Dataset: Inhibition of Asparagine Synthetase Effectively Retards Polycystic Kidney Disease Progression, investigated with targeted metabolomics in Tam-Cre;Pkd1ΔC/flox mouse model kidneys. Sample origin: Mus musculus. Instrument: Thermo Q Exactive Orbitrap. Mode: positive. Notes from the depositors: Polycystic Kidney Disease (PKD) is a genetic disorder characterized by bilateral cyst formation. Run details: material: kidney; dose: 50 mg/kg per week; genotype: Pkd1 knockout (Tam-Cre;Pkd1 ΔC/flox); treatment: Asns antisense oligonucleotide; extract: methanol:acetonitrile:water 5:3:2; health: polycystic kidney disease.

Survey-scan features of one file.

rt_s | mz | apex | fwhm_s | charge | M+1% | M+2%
35 | 218.984 | 2.4e5 | 2 | - | - | -
35 | 97.055 | 1.9e5 | 2 | - | - | -
35 | 109.561 | 1.8e5 | 2 | - | - | -
35 | 261.005 | 1.8e5 | 2 | - | - | -
35 | 270.031 | 1.7e5 | 2 | - | - | -
35 | 242.623 | 1.6e5 | 2 | - | - | -
35 | 103.050 | 1.6e5 | 2 | - | - | -
35 | 257.622 | 1.3e5 | 1 | - | - | -
35 | 187.642 | 1.1e5 | 2 | - | - | -
35 | 171.100 | 1.1e5 | 2 | - | - | -
35 | 200.103 | 1.0e5 | 2 | - | - | -
35 | 140.526 | 1.0e5 | 2 | - | - | -
35 | 117.576 | 9.8e4 | 2 | - | - | -
35 | 286.133 | 8.8e4 | 2 | - | - | -
35 | 107.040 | 8.6e4 | 2 | - | - | -
35 | 195.061 | 8.5e4 | 2 | - | - | -
35 | 286.026 | 8.4e4 | 2 | - | - | -
35 | 254.987 | 8.2e4 | 1 | - | - | -
35 | 119.014 | 7.9e4 | 2 | - | - | -
35 | 260.010 | 7.6e4 | 1 | - | - | -
35 | 423.955 | 7.6e4 | 1 | - | - | -
35 | 143.049 | 7.4e4 | 2 | - | - | -
36 | 91.543 | 1.1e6 | 2 | - | - | -
36 | 89.545 | 1.0e6 | 2 | - | - | -
36 | 129.020 | 9.9e5 | 2 | 1 | 9 | -
36 | 82.014 | 9.2e5 | 1 | - | - | -
36 | 72.028 | 8.6e5 | 2 | - | - | -
36 | 71.529 | 6.8e5 | 2 | - | - | -
36 | 111.010 | 6.7e5 | 2 | - | - | -
36 | 91.045 | 5.8e5 | 2 | - | - | -
36 | 242.648 | 4.2e5 | 2 | 2 | 27 | -
36 | 168.051 | 4.2e5 | 2 | - | - | -
36 | 244.947 | 3.7e5 | 2 | - | - | -
36 | 97.552 | 3.5e5 | 2 | - | - | -
36 | 255.939 | 3.0e5 | 3 | - | - | -
36 | 139.527 | 2.4e5 | 2 | - | - | -
36 | 82.039 | 2.4e5 | 2 | - | - | -
36 | 71.531 | 1.9e5 | 2 | - | - | -
36 | 103.543 | 1.9e5 | 2 | - | - | -
36 | 233.618 | 1.7e5 | 2 | - | - | -
36 | 142.035 | 1.5e5 | 2 | - | - | -
36 | 207.116 | 1.5e5 | 2 | - | - | -
36 | 207.612 | 1.4e5 | 2 | - | - | -
36 | 194.124 | 1.4e5 | 2 | - | - | -
36 | 98.035 | 1.3e5 | 2 | - | - | -
36 | 304.697 | 1.2e5 | 1 | - | - | -
36 | 257.635 | 1.2e5 | 2 | - | - | -
36 | 255.163 | 1.1e5 | 2 | - | - | -
36 | 101.053 | 9.6e4 | 1 | - | - | -
36 | 202.137 | 8.8e4 | 2 | - | - | -
36 | 140.056 | 8.0e4 | 1 | - | - | -
36 | 260.142 | 6.9e4 | 2 | - | - | -
36 | 84.038 | 8.3e5 | 2 | - | - | -
36 | 192.124 | 6.4e5 | 2 | 2 | 18 | -
36 | 112.087 | 5.5e5 | 3 | - | - | -
36 | 103.552 | 5.0e5 | 2 | - | - | -
36 | 129.139 | 3.7e5 | 2 | - | - | -
36 | 173.626 | 3.5e5 | 2 | - | - | -
36 | 139.098 | 3.4e5 | 3 | - | - | -
36 | 191.116 | 2.9e5 | 3 | - | - | -
36 | 218.126 | 2.8e5 | 2 | 3 | 26 | -
36 | 188.613 | 2.7e5 | 2 | - | - | -
36 | 204.134 | 2.6e5 | 2 | - | - | -
36 | 153.039 | 2.3e5 | 2 | - | - | -
36 | 112.112 | 2.1e5 | 2 | - | - | -
36 | 95.546 | 2.0e5 | 2 | - | - | -
36 | 156.593 | 2.0e5 | 2 | - | - | -
36 | 166.114 | 2.0e5 | 2 | 2 | 35 | -
36 | 65.073 | 1.9e5 | 2 | - | - | -
36 | 189.115 | 1.6e5 | 2 | - | - | -
36 | 126.595 | 1.6e5 | 1 | - | - | -
36 | 103.548 | 1.5e5 | 2 | - | - | -
36 | 92.541 | 1.4e5 | 2 | - | - | -
36 | 128.418 | 1.4e5 | 2 | - | - | -
36 | 251.160 | 1.4e5 | 2 | - | - | -
36 | 248.160 | 1.3e5 | 1 | - | - | -
36 | 214.106 | 1.3e5 | 2 | - | - | -
36 | 103.561 | 1.2e5 | 2 | - | - | -
36 | 109.579 | 1.0e5 | 1 | - | - | -
36 | 114.558 | 9.3e4 | 2 | - | - | -
36 | 93.034 | 8.3e4 | 2 | - | - | -
36 | 242.617 | 7.9e4 | 1 | - | - | -
36 | 102.034 | 1.7e6 | 2 | - | - | -
36 | 70.013 | 1.4e6 | 2 | - | - | -
36 | 212.103 | 1.1e6 | 2 | - | - | -
36 | 84.081 | 8.8e5 | 1 | - | - | -
36 | 146.081 | 8.7e5 | 1 | - | - | -
36 | 114.061 | 5.7e5 | 1 | - | - | -
36 | 298.097 | 4.8e5 | 2 | - | - | -
36 | 104.542 | 3.4e5 | 1 | - | - | -
36 | 232.140 | 2.8e5 | 2 | - | - | -
36 | 121.570 | 2.6e5 | 2 | - | - | -
36 | 227.114 | 2.6e5 | 1 | - | - | -
36 | 257.977 | 2.5e5 | 2 | - | - | -
36 | 325.161 | 2.5e5 | 1 | - | - | -
36 | 110.542 | 2.4e5 | 2 | - | - | -
36 | 129.576 | 2.3e5 | 2 | - | - | -
36 | 129.102 | 2.1e5 | 1 | - | - | -
36 | 204.585 | 2.0e5 | 1 | - | - | -
36 | 118.035 | 2.0e5 | 2 | - | - | -
36 | 213.098 | 1.9e5 | 2 | - | - | -
36 | 92.522 | 1.8e5 | 2 | - | - | -
36 | 163.108 | 1.6e5 | 1 | - | - | -
36 | 163.084 | 1.6e5 | 1 | - | - | -
36 | 351.626 | 1.4e5 | 1 | - | - | -
36 | 279.155 | 1.4e5 | 1 | - | - | -
36 | 116.574 | 1.4e5 | 2 | - | - | -
36 | 229.155 | 1.3e5 | 2 | - | - | -
36 | 399.145 | 1.3e5 | 1 | - | - | -
36 | 218.150 | 1.3e5 | 2 | - | - | -
36 | 258.145 | 1.3e5 | 2 | - | - | -
36 | 114.073 | 1.3e5 | 1 | - | - | -
36 | 99.034 | 1.2e5 | 1 | - | - | -
36 | 90.045 | 1.2e5 | 2 | - | - | -
36 | 276.155 | 1.2e5 | 1 | - | - | -
36 | 234.145 | 1.2e5 | 2 | - | - | -
36 | 216.951 | 1.0e5 | 2 | - | - | -
36 | 275.171 | 9.8e4 | 1 | - | - | -
36 | 138.581 | 8.8e4 | 1 | - | - | -
36 | 244.129 | 8.0e4 | 1 | - | - | -
36 | 170.092 | 1.4e6 | 1 | - | - | -
36 | 167.013 | 1.3e6 | 1 | - | - | -
36 | 99.531 | 8.9e5 | 2 | - | - | -
36 | 143.997 | 7.7e5 | 1 | - | - | -
36 | 203.223 | 7.1e5 | 3 | - | - | -
36 | 215.088 | 6.0e5 | 1 | - | - | -
36 | 239.967 | 5.8e5 | 2 | - | - | -
36 | 241.130 | 5.8e5 | 2 | - | - | -
36 | 126.103 | 5.3e5 | 3 | - | - | -
36 | 116.071 | 4.3e5 | 1 | - | - | -
36 | 84.960 | 2.6e5 | 1 | - | - | -
36 | 72.081 | 2.6e5 | 2 | - | - | -
36 | 88.023 | 2.3e5 | 2 | - | - | -
36 | 115.087 | 2.2e5 | 1 | - | - | -
36 | 117.139 | 2.1e5 | 2 | - | - | -
36 | 89.107 | 2.0e5 | 2 | - | - | -
36 | 149.953 | 2.0e5 | 1 | - | - | -
36 | 97.992 | 1.6e5 | 1 | - | - | -
36 | 111.039 | 1.4e5 | 2 | - | - | -
36 | 146.583 | 1.3e5 | 1 | - | - | -
36 | 198.087 | 1.3e5 | 1 | - | - | -
36 | 127.123 | 7.4e4 | 2 | - | - | -
37 | 161.128 | 1.2e6 | 3 | - | - | -
37 | 123.594 | 6.1e5 | 3 | - | - | -
37 | 272.945 | 1.6e6 | 1 | 1 | 9 | 15
37 | 204.957 | 9.7e5 | 1 | - | - | -
37 | 340.932 | 9.0e5 | 1 | - | - | -
37 | 408.919 | 7.7e5 | 1 | - | - | -
37 | 220.934 | 7.2e5 | 1 | - | - | -
37 | 288.922 | 5.1e5 | 1 | - | - | -
37 | 476.907 | 4.9e5 | 1 | - | - | -
37 | 331.148 | 4.7e5 | 2 | - | - | -
37 | 288.918 | 4.6e5 | 1 | - | - | -
37 | 152.947 | 2.7e5 | 1 | - | - | -
37 | 680.869 | 2.5e5 | 1 | - | - | -
37 | 356.910 | 2.4e5 | 1 | - | - | -
37 | 158.165 | 2.1e5 | 2 | - | - | -
37 | 372.883 | 2.0e5 | 1 | - | - | -
37 | 245.186 | 7.3e4 | 2 | - | - | -
37 | 169.095 | 1.3e6 | 2 | - | - | -
37 | 395.039 | 4.8e5 | 2 | - | - | -
37 | 544.894 | 4.4e5 | 1 | - | - | -
37 | 424.894 | 4.1e5 | 1 | - | - | -
37 | 612.882 | 3.2e5 | 1 | - | - | -
37 | 560.870 | 3.2e5 | 1 | - | - | -
37 | 628.857 | 3.1e5 | 1 | - | - | -
37 | 492.882 | 2.8e5 | 1 | - | - | -
37 | 353.130 | 2.7e5 | 2 | - | - | -
37 | 298.187 | 2.6e5 | 4 | - | - | -
37 | 696.844 | 2.6e5 | 1 | - | - | -
37 | 304.895 | 2.1e5 | 1 | - | - | -
37 | 356.906 | 2.1e5 | 1 | - | - | -
37 | 440.870 | 2.1e5 | 2 | - | - | -
37 | 764.832 | 1.8e5 | 1 | - | - | -
37 | 508.857 | 1.8e5 | 1 | - | - | -
37 | 780.806 | 1.7e5 | 1 | - | - | -
37 | 576.844 | 1.6e5 | 2 | - | - | -
37 | 748.857 | 1.6e5 | 1 | - | - | -
37 | 644.832 | 1.5e5 | 1 | - | - | -
37 | 155.079 | 1.5e5 | 2 | - | - | -
37 | 816.845 | 1.4e5 | 1 | - | - | -
37 | 421.117 | 1.2e5 | 2 | - | - | -
37 | 900.807 | 1.1e5 | 1 | - | - | -
37 | 140.068 | 8.1e4 | 2 | - | - | -
37 | 178.059 | 1.0e6 | 2 | - | - | -
37 | 327.052 | 9.0e5 | 2 | - | - | -
37 | 200.041 | 8.7e5 | 2 | - | - | -
37 | 207.051 | 5.9e5 | 2 | - | - | -
37 | 463.026 | 5.1e5 | 2 | - | - | -
37 | 531.014 | 4.4e5 | 2 | - | - | -
37 | 343.025 | 4.2e5 | 2 | - | - | -
37 | 336.016 | 3.2e5 | 2 | - | - | -
37 | 177.061 | 3.2e5 | 2 | - | - | -
37 | 246.181 | 3.1e5 | 2 | - | - | -
37 | 614.975 | 2.4e5 | 1 | - | - | -
37 | 479.000 | 2.2e5 | 2 | - | - | -
37 | 668.869 | 2.0e5 | 1 | - | - | -
37 | 539.978 | 1.9e5 | 2 | - | - | -
37 | 365.193 | 1.9e5 | 3 | - | - | -
37 | 211.142 | 1.8e5 | 2 | - | - | -
